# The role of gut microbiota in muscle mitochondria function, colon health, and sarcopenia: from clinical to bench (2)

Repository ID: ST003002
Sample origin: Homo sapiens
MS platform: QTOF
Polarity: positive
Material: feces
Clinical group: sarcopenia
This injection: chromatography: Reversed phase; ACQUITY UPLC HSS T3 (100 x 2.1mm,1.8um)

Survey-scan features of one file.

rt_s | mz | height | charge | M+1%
262 | 107.070 | 5.4e3 | - | -
262 | 261.101 | 4.4e3 | 1 | 10
262 | 163.133 | 1.5e4 | 1 | 8
263 | 716.434 | 5.8e3 | 2 | 65
263 | 273.254 | 5.1e3 | 1 | 13
263 | 718.912 | 4.8e3 | 2 | 65
263 | 89.060 | 4.2e3 | - | -
264 | 262.238 | 4.1e3 | 1 | 11
265 | 738.448 | 4.1e3 | 2 | 68
265 | 740.925 | 3.7e3 | 2 | 63
265 | 281.005 | 7.5e3 | 1 | 10
267 | 361.173 | 2.9e3 | 1 | 22
267 | 182.081 | 2.7e3 | - | -
267 | 164.070 | 1.4e3 | - | -
267 | 760.460 | 2.7e3 | 2 | 75
267 | 762.938 | 2.5e3 | 2 | 79
269 | 782.473 | 1.5e3 | 2 | 79
269 | 784.950 | 1.3e3 | 2 | 85
269 | 237.154 | 1.3e5 | 1 | 8
269 | 178.117 | 3.1e4 | 1 | 9
269 | 259.135 | 1.6e4 | 1 | 10
269 | 177.110 | 1.5e4 | - | -
269 | 473.299 | 1.4e4 | 1 | 21
269 | 176.102 | 2.1e3 | - | -
269 | 220.127 | 1.8e3 | - | -
269 | 275.109 | 1.5e3 | - | -
270 | 236.147 | 3.5e3 | - | -
275 | 351.191 | 1.6e3 | 1 | 22
277 | 319.165 | 5.7e3 | 1 | 17
277 | 341.147 | 2.1e3 | 1 | 23
277 | 229.141 | 1.1e4 | 1 | 12
277 | 207.159 | 9.2e3 | 1 | 7
279 | 623.342 | 4.5e3 | 1 | 33
280 | 491.261 | 2.4e3 | 1 | 27
280 | 260.201 | 2.3e3 | 2 | 39
281 | 183.078 | 1.9e3 | - | -
281 | 205.060 | 1.4e3 | - | -
282 | 593.334 | 3.5e5 | 1 | 33
282 | 615.314 | 5.5e3 | 1 | 28
282 | 631.281 | 1.3e3 | 1 | 38
